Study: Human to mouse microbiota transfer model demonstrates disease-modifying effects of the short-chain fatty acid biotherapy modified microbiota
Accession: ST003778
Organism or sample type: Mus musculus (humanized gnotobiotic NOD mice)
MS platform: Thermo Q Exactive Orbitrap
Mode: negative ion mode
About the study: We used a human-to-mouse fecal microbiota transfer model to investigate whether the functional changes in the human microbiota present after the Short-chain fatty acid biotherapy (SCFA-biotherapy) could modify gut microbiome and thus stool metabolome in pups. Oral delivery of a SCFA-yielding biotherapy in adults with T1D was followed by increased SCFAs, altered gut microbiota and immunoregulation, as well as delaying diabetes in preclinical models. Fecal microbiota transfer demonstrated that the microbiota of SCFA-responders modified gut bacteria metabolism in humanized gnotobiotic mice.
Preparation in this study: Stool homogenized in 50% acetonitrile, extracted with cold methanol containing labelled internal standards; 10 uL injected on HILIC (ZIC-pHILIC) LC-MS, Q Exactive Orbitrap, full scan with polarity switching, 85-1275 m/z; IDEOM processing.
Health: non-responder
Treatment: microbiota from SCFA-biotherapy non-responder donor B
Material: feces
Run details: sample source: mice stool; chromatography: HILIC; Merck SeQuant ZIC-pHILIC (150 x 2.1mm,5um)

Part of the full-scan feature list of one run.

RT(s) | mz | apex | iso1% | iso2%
295 | 180.1082 | 4.5e5 | - | -
296 | 224.0928 | 1.3e6 | - | -
296 | 367.1508 | 1.2e6 | - | -
296 | 321.1458 | 8.6e5 | - | -
296 | 391.1528 | 7.1e5 | - | -
296 | 306.0984 | 6.6e5 | - | -
296 | 337.1408 | 5.7e5 | - | -
297 | 371.2187 | 2.2e6 | - | -
297 | 115.0764 | 1.9e6 | - | -
297 | 639.1558 | 1.4e6 | - | -
297 | 421.1610 | 1.1e6 | - | -
297 | 278.1033 | 1.0e6 | - | -
297 | 377.0874 | 9.6e5 | - | -
297 | 209.0822 | 9.1e5 | - | -
297 | 809.3936 | 7.4e5 | - | -
297 | 349.0935 | 7.0e5 | - | -
297 | 297.0973 | 6.2e5 | - | -
297 | 252.0876 | 6.1e5 | - | -
297 | 251.1123 | 5.4e5 | - | -
297 | 407.1484 | 5.2e5 | - | -
297 | 338.1242 | 5.2e5 | - | -
297 | 355.1027 | 5.0e5 | - | -
297 | 609.1451 | 4.9e5 | - | -
297 | 291.0870 | 4.6e5 | - | -
297 | 365.0869 | 3.3e5 | - | -
298 | 297.1461 | 2.1e6 | - | -
298 | 185.1057 | 1.4e6 | - | -
298 | 241.1193 | 1.2e6 | - | -
298 | 200.0928 | 1.1e6 | - | -
298 | 349.2013 | 7.4e5 | - | -
298 | 239.1035 | 5.3e5 | - | -
298 | 267.0874 | 5.2e5 | - | -
298 | 255.0513 | 5.1e5 | - | -
298 | 201.0768 | 4.6e5 | - | -
299 | 353.1725 | 1.6e6 | - | -
299 | 293.0670 | 1.5e6 | - | -
299 | 397.1675 | 5.2e5 | - | -
299 | 211.0612 | 4.0e5 | - | -
299 | 338.0895 | 3.5e5 | - | -
299 | 351.1084 | 3.5e5 | - | -
299 | 256.0649 | 2.5e6 | - | -
299 | 254.1026 | 1.7e6 | - | -
299 | 257.0670 | 1.3e6 | - | -
299 | 335.0774 | 7.1e5 | - | -
299 | 379.1024 | 6.3e5 | - | -
299 | 271.1186 | 5.6e5 | - | -
299 | 322.0936 | 5.4e5 | - | -
299 | 232.0637 | 5.0e5 | - | -
299 | 265.0718 | 4.8e5 | - | -
299 | 483.3126 | 3.3e5 | - | -
299 | 199.1085 | 2.9e5 | - | -
300 | 294.0980 | 1.2e6 | - | -
300 | 299.1495 | 1.1e6 | - | -
300 | 325.0932 | 9.9e5 | - | -
300 | 283.0823 | 5.5e5 | - | -
300 | 315.0990 | 4.8e5 | - | -
300 | 290.1037 | 4.7e5 | - | -
300 | 366.1187 | 4.6e5 | - | -
300 | 292.0831 | 4.0e5 | - | -
300 | 279.0520 | 3.0e5 | - | -
300 | 183.0297 | 2.8e5 | - | -
301 | 303.0901 | 8.4e5 | - | -
301 | 365.1352 | 7.2e5 | - | -
301 | 269.1028 | 6.2e5 | - | -
301 | 273.1460 | 5.0e5 | - | -
301 | 184.0979 | 4.2e5 | - | -
301 | 351.0722 | 3.6e5 | - | -
302 | 129.0557 | 1.6e6 | - | -
302 | 293.1508 | 1.5e6 | - | -
302 | 215.1398 | 1.2e6 | - | -
302 | 297.0407 | 6.7e5 | - | -
302 | 229.1192 | 6.0e5 | - | -
302 | 304.0688 | 5.8e5 | - | -
302 | 297.0614 | 3.4e5 | - | -
302 | 390.1673 | 3.0e5 | - | -
303 | 367.1025 | 6.8e5 | - | -
303 | 247.1112 | 4.5e5 | - | -
303 | 315.2542 | 3.2e5 | - | -
303 | 363.1085 | 2.7e5 | - | -
304 | 236.0563 | 1.6e6 | - | -
304 | 376.1810 | 5.2e5 | - | -
304 | 566.2863 | 4.2e5 | - | -
304 | 363.1803 | 4.2e5 | - | -
304 | 254.2207 | 3.5e5 | - | -
304 | 230.1395 | 3.3e5 | - | -
304 | 293.1150 | 2.7e5 | - | -
304 | 371.0973 | 2.7e5 | - | -
304 | 397.1127 | 2.7e5 | - | -
305 | 304.1336 | 2.0e6 | - | -
305 | 286.1760 | 1.3e6 | - | -
305 | 182.0459 | 1.3e6 | - | -
305 | 336.1083 | 7.2e5 | - | -
305 | 238.0720 | 7.1e5 | - | -
305 | 270.0979 | 6.4e5 | - | -
305 | 353.0874 | 6.3e5 | - | -
305 | 280.0826 | 4.2e5 | - | -
305 | 444.3561 | 3.3e5 | - | -
305 | 340.1393 | 3.2e5 | - | -
305 | 301.0925 | 3.1e5 | - | -
305 | 271.2277 | 2.7e5 | - | -
306 | 378.1185 | 1.1e6 | - | -
306 | 311.0773 | 8.7e5 | - | -
306 | 282.0979 | 5.2e5 | - | -
306 | 257.2392 | 4.1e5 | - | -
306 | 343.1961 | 3.7e5 | - | -
306 | 324.1296 | 3.6e5 | - | -
306 | 248.0583 | 3.0e5 | - | -
306 | 130.0873 | 3.0e5 | - | -
307 | 295.0823 | 1.5e6 | - | -
307 | 299.0770 | 3.7e5 | - | -
307 | 172.0979 | 3.2e5 | - | -
307 | 391.1767 | 2.3e5 | - | -
308 | 259.1300 | 6.9e5 | - | -
308 | 359.1252 | 4.1e5 | - | -
308 | 326.1245 | 2.9e5 | - | -
308 | 620.4237 | 2.8e5 | - | -
308 | 335.1618 | 2.7e5 | - | -
309 | 375.2908 | 3.9e5 | - | -
309 | 480.3083 | 3.5e5 | - | -
309 | 554.1399 | 3.3e5 | - | -
309 | 392.1344 | 2.9e5 | - | -
309 | 410.1447 | 2.7e5 | - | -
309 | 493.3350 | 2.4e5 | - | -
309 | 300.1086 | 4.2e5 | - | -
309 | 310.1425 | 3.4e5 | - | -
309 | 354.1193 | 3.1e5 | - | -
310 | 406.1982 | 3.4e5 | - | -
310 | 199.0976 | 2.8e5 | - | -
310 | 263.1291 | 2.6e5 | - | -
310 | 178.5955 | 2.5e5 | - | -
310 | 180.0664 | 2.4e5 | - | -
311 | 257.1488 | 4.8e5 | - | -
311 | 609.1451 | 3.5e5 | - | -
311 | 249.6511 | 3.0e5 | - | -
311 | 411.2372 | 2.7e5 | - | -
312 | 375.1774 | 2.3e6 | - | -
312 | 131.0712 | 5.7e5 | - | -
312 | 210.0771 | 5.3e5 | - | -
312 | 217.1080 | 4.9e5 | - | -
312 | 331.1514 | 3.6e5 | - | -
312 | 383.2072 | 3.4e5 | - | -
312 | 473.3271 | 3.3e5 | - | -
312 | 233.1026 | 3.2e5 | - | -
312 | 211.0811 | 3.1e5 | - | -
312 | 169.0981 | 3.1e5 | - | -
312 | 209.1183 | 2.8e5 | - | -
312 | 487.3073 | 2.6e5 | - | -
312 | 271.1308 | 2.4e5 | - | -
312 | 279.1224 | 2.4e5 | - | -
313 | 250.0721 | 8.0e5 | - | -
313 | 367.2121 | 3.3e5 | - | -
313 | 199.1340 | 2.8e5 | - | -
313 | 346.0934 | 2.5e5 | - | -
314 | 186.0769 | 9.0e5 | - | -
314 | 284.1478 | 7.4e5 | - | -
314 | 324.1082 | 6.0e5 | - | -
314 | 275.1307 | 5.7e5 | - | -
314 | 228.0877 | 5.0e5 | - | -
314 | 436.2830 | 4.2e5 | - | -
314 | 230.1031 | 4.0e5 | - | -
314 | 262.0730 | 3.9e5 | - | -
314 | 235.1702 | 3.8e5 | - | -
314 | 193.0506 | 3.1e5 | - | -
314 | 220.0959 | 2.9e5 | - | -
314 | 279.0998 | 2.5e5 | - | -
314 | 327.1806 | 2.4e5 | - | -
314 | 439.1718 | 2.4e5 | - | -
315 | 190.0543 | 1.5e6 | - | -
315 | 302.1722 | 6.0e5 | - | -
315 | 327.1569 | 5.0e5 | - | -
315 | 307.0708 | 3.8e5 | - | -
315 | 312.1080 | 3.8e5 | - | -
315 | 380.1822 | 3.1e5 | - | -
315 | 365.2328 | 2.9e5 | - | -
315 | 284.1263 | 2.3e5 | - | -
316 | 260.1138 | 6.5e5 | - | -
316 | 202.1084 | 2.7e5 | - | -
316 | 514.2836 | 2.6e5 | - | -
317 | 244.0825 | 1.0e6 | - | -
317 | 340.1583 | 4.3e5 | - | -
317 | 266.0668 | 3.3e5 | - | -
317 | 409.1911 | 3.3e5 | - | -
317 | 196.0614 | 3.1e5 | - | -
317 | 435.1764 | 2.7e5 | - | -
317 | 391.1512 | 2.6e5 | - | -
317 | 154.0622 | 2.6e5 | - | -
317 | 353.0494 | 2.5e5 | - | -
318 | 322.1419 | 3.3e5 | - | -
318 | 250.1080 | 3.1e5 | - | -
318 | 412.1547 | 2.5e5 | - | -
319 | 96.9697 | 4.8e5 | - | -
319 | 460.3510 | 3.0e5 | - | -
319 | 169.0868 | 2.5e5 | - | -
319 | 215.1295 | 2.5e5 | - | -
320 | 286.0929 | 3.6e5 | - | -
320 | 337.1406 | 3.3e5 | - | -
320 | 391.1761 | 3.1e5 | - | -
320 | 90.9712 | 3.0e5 | - | -
320 | 292.1190 | 2.4e5 | - | -
321 | 265.1194 | 3.5e5 | - | -
322 | 298.0694 | 6.1e5 | - | -
322 | 315.1444 | 3.9e5 | - | -
322 | 363.1448 | 3.7e5 | - | -
322 | 341.1180 | 3.4e5 | - | -
322 | 134.0660 | 3.3e5 | - | -
323 | 143.0713 | 4.9e5 | - | -
323 | 271.1668 | 3.2e5 | - | -
324 | 287.1863 | 2.4e6 | 17 | -
324 | 123.9019 | 6.9e5 | - | -
324 | 289.1114 | 3.3e5 | - | -
324 | 338.0892 | 3.2e5 | - | -
324 | 357.2137 | 2.4e5 | - | -
324 | 520.3348 | 2.3e5 | - | -
325 | 597.1452 | 5.5e5 | - | -
325 | 125.8997 | 4.9e5 | - | -
325 | 515.1220 | 3.6e5 | - | -
325 | 291.6454 | 3.0e5 | - | -
327 | 269.1393 | 1.4e6 | - | -
327 | 415.1869 | 2.6e5 | - | -
327 | 475.3722 | 2.5e5 | - | -
327 | 207.1027 | 2.5e5 | - | -
327 | 153.0192 | 2.4e5 | - | -
328 | 377.2907 | 3.1e5 | - | -
328 | 311.1620 | 2.8e5 | - | -
328 | 351.0718 | 2.8e5 | - | -
330 | 183.0299 | 2.8e5 | - | -
330 | 620.4244 | 2.4e5 | - | -
330 | 287.1498 | 1.5e6 | - | -
330 | 380.0993 | 2.8e5 | - | -
330 | 308.0771 | 2.7e5 | - | -
331 | 258.0982 | 3.1e5 | - | -
332 | 175.0975 | 2.5e5 | - | -
333 | 287.0564 | 3.5e5 | - | -
333 | 380.1822 | 2.6e5 | - | -
335 | 270.1443 | 2.6e5 | - | -
335 | 324.1307 | 2.4e5 | - | -
336 | 392.1351 | 2.5e5 | - | -
336 | 133.0582 | 2.5e5 | - | -
338 | 363.0716 | 2.6e5 | - | -
340 | 166.0544 | 1.1e6 | - | -
340 | 284.0775 | 2.4e5 | - | -
340 | 299.0563 | 2.4e5 | - | -
341 | 315.0717 | 2.7e5 | - | -
341 | 361.1612 | 3.1e5 | - | -
342 | 263.1404 | 2.9e5 | - | -
342 | 383.2068 | 2.6e5 | - | -
343 | 163.0399 | 4.8e5 | - | -
343 | 273.0981 | 2.5e5 | - | -
343 | 448.1610 | 2.4e5 | - | -
344 | 285.0603 | 5.0e5 | - | -
344 | 279.0513 | 2.8e5 | - | -
344 | 305.6263 | 2.6e5 | - | -
345 | 195.0297 | 5.9e5 | - | -
345 | 230.1590 | 2.5e5 | - | -
346 | 215.0925 | 2.7e5 | - | -
346 | 167.0200 | 2.7e5 | - | -
346 | 352.1042 | 2.5e5 | - | -
346 | 232.0632 | 2.4e5 | - | -
346 | 253.1193 | 2.4e5 | - | -
346 | 155.0713 | 2.3e5 | - | -
347 | 217.0717 | 7.0e5 | - | -
347 | 394.1139 | 3.7e5 | - | -
347 | 170.0822 | 2.4e5 | - | -
348 | 261.1268 | 3.9e5 | - | -
349 | 253.0706 | 1.3e6 | - | -
349 | 301.0565 | 5.9e5 | - | -
349 | 405.0493 | 5.5e5 | - | -
349 | 315.0981 | 4.5e5 | - | -
349 | 203.1288 | 3.9e5 | - | -
350 | 224.0562 | 2.6e5 | - | -
351 | 283.1306 | 4.7e5 | - | -
351 | 235.0617 | 3.9e5 | - | -
351 | 327.1040 | 3.9e5 | - | -
351 | 223.1086 | 3.0e5 | - | -
351 | 638.3108 | 2.5e5 | - | -
351 | 387.1549 | 2.5e5 | - | -
351 | 285.0619 | 7.5e5 | - | -
352 | 267.0509 | 1.0e6 | - | -
352 | 300.1928 | 4.9e5 | - | -
352 | 314.1245 | 2.9e5 | - | -
352 | 255.1352 | 2.7e5 | - | -
352 | 275.0792 | 2.4e5 | - | -
353 | 183.0661 | 3.1e5 | - | -
353 | 357.2139 | 2.9e5 | - | -
353 | 323.6263 | 2.5e5 | - | -
353 | 396.1289 | 2.3e5 | - | -
354 | 133.0582 | 3.2e5 | - | -
354 | 304.0830 | 3.2e5 | - | -
354 | 399.1923 | 2.8e5 | - | -
354 | 254.0666 | 2.5e5 | - | -
355 | 267.1232 | 8.1e5 | - | -
355 | 208.0615 | 3.9e5 | - | -
355 | 250.1081 | 3.1e5 | - | -
355 | 150.0196 | 3.0e5 | - | -
356 | 256.1180 | 1.1e6 | - | -
356 | 269.0463 | 6.0e5 | - | -
356 | 397.1125 | 3.1e5 | - | -
356 | 413.1083 | 2.7e5 | - | -
356 | 298.0932 | 2.5e5 | - | -
356 | 207.0665 | 2.4e5 | - | -
357 | 151.0399 | 5.0e5 | - | -
357 | 285.0977 | 3.8e5 | - | -
357 | 299.1271 | 3.1e5 | - | -
357 | 191.0566 | 2.9e5 | - | -
357 | 340.1028 | 2.6e5 | - | -
357 | 189.0767 | 2.5e5 | - | -
357 | 141.0556 | 2.5e5 | - | -
358 | 371.0975 | 2.6e5 | - | -
358 | 340.1398 | 2.4e5 | - | -
359 | 243.0512 | 5.7e5 | - | -
359 | 256.0822 | 4.0e5 | - | -
360 | 297.0613 | 3.2e5 | - | -
360 | 450.2242 | 2.8e5 | - | -
361 | 341.0874 | 6.6e5 | - | -
361 | 316.1871 | 5.1e5 | - | -
361 | 212.0927 | 4.6e5 | - | -
361 | 280.0822 | 4.6e5 | - | -
361 | 367.1492 | 4.1e5 | - | -
361 | 284.1261 | 4.0e5 | - | -
361 | 343.1759 | 4.0e5 | - | -
361 | 257.1392 | 3.6e5 | - | -
361 | 263.0707 | 2.8e5 | - | -
361 | 188.0927 | 2.7e5 | - | -
361 | 87.0087 | 2.5e5 | - | -
361 | 269.1148 | 2.4e5 | - | -
361 | 116.9070 | 2.4e5 | - | -
361 | 288.1551 | 4.8e5 | - | -
361 | 225.0767 | 4.7e5 | - | -
361 | 380.1338 | 3.9e5 | - | -
361 | 220.0617 | 3.8e5 | - | -
361 | 235.1085 | 3.2e5 | - | -
361 | 284.0776 | 2.7e5 | - | -
361 | 150.0560 | 2.7e5 | - | -
361 | 385.1133 | 2.6e5 | - | -
361 | 322.1287 | 2.4e5 | - | -
361 | 318.1668 | 2.4e5 | - | -
362 | 245.0668 | 1.1e6 | - | -
362 | 215.0487 | 1.1e6 | - | -
362 | 199.0611 | 9.8e5 | - | -
362 | 187.0611 | 9.2e5 | - | -
362 | 226.0718 | 7.2e5 | - | -
362 | 223.0612 | 5.9e5 | - | -
362 | 180.0665 | 2.8e5 | - | -
363 | 395.0978 | 1.4e6 | 25 | -
363 | 165.0555 | 9.0e5 | - | -
363 | 310.0924 | 7.5e5 | - | -
363 | 241.0830 | 6.9e5 | - | -
363 | 313.0923 | 4.4e5 | - | -
363 | 139.0399 | 3.5e5 | - | -
363 | 242.0664 | 3.0e5 | - | -
363 | 301.0925 | 2.6e5 | - | -
364 | 343.1030 | 8.4e5 | 20 | -
364 | 259.0827 | 5.8e5 | - | -
364 | 247.1192 | 5.3e5 | - | -
364 | 243.1240 | 4.3e5 | - | -
364 | 153.0192 | 3.1e5 | - | -
364 | 311.1040 | 3.0e5 | - | -
364 | 335.1248 | 2.6e5 | - | -
364 | 233.0929 | 2.6e5 | - | -
365 | 221.0454 | 7.6e5 | - | -
365 | 144.0454 | 5.2e5 | - | -
365 | 393.0824 | 4.7e5 | - | -
365 | 303.0722 | 2.7e5 | - | -
365 | 204.0334 | 2.7e5 | - | -
365 | 271.0713 | 2.5e5 | - | -
366 | 103.0399 | 6.7e5 | - | -
366 | 225.0405 | 3.6e5 | - | -
366 | 247.0822 | 2.7e5 | - | -
367 | 231.1347 | 1.2e6 | 12 | -
367 | 240.0600 | 4.4e5 | - | -
367 | 153.0557 | 2.8e5 | - | -
371 | 267.0298 | 1.2e6 | - | -
371 | 121.0294 | 1.9e6 | - | -
371 | 149.0279 | 3.7e5 | - | -
371 | 305.0436 | 2.9e5 | - | -
378 | 144.9753 | 9.2e5 | - | -
379 | 100.9855 | 2.0e6 | - | -
385 | 274.0802 | 1.6e6 | - | -
386 | 336.0722 | 3.6e5 | - | -
388 | 94.9805 | 1.3e6 | - | -
389 | 329.1030 | 6.7e5 | - | -
390 | 305.1255 | 3.2e5 | 33 | -
390 | 188.0352 | 2.5e5 | - | -
392 | 248.0926 | 4.2e5 | - | -
393 | 256.0647 | 1.8e6 | - | -
393 | 297.1456 | 8.7e5 | - | -
393 | 501.3218 | 6.8e5 | 32 | -
393 | 263.0703 | 4.0e5 | - | -
393 | 343.2139 | 3.1e5 | - | -
393 | 307.0828 | 2.9e5 | - | -
393 | 295.1297 | 9.1e5 | - | -
393 | 293.1508 | 8.7e5 | - | -
393 | 250.1573 | 6.7e5 | 41 | -
393 | 254.1029 | 6.4e5 | - | -
393 | 423.1769 | 6.1e5 | 26 | -
393 | 353.1715 | 4.5e5 | - | -
393 | 423.2743 | 4.3e5 | - | -
393 | 208.0612 | 4.2e5 | - | -
393 | 343.1755 | 3.9e5 | - | -
393 | 255.1236 | 3.8e5 | - | -
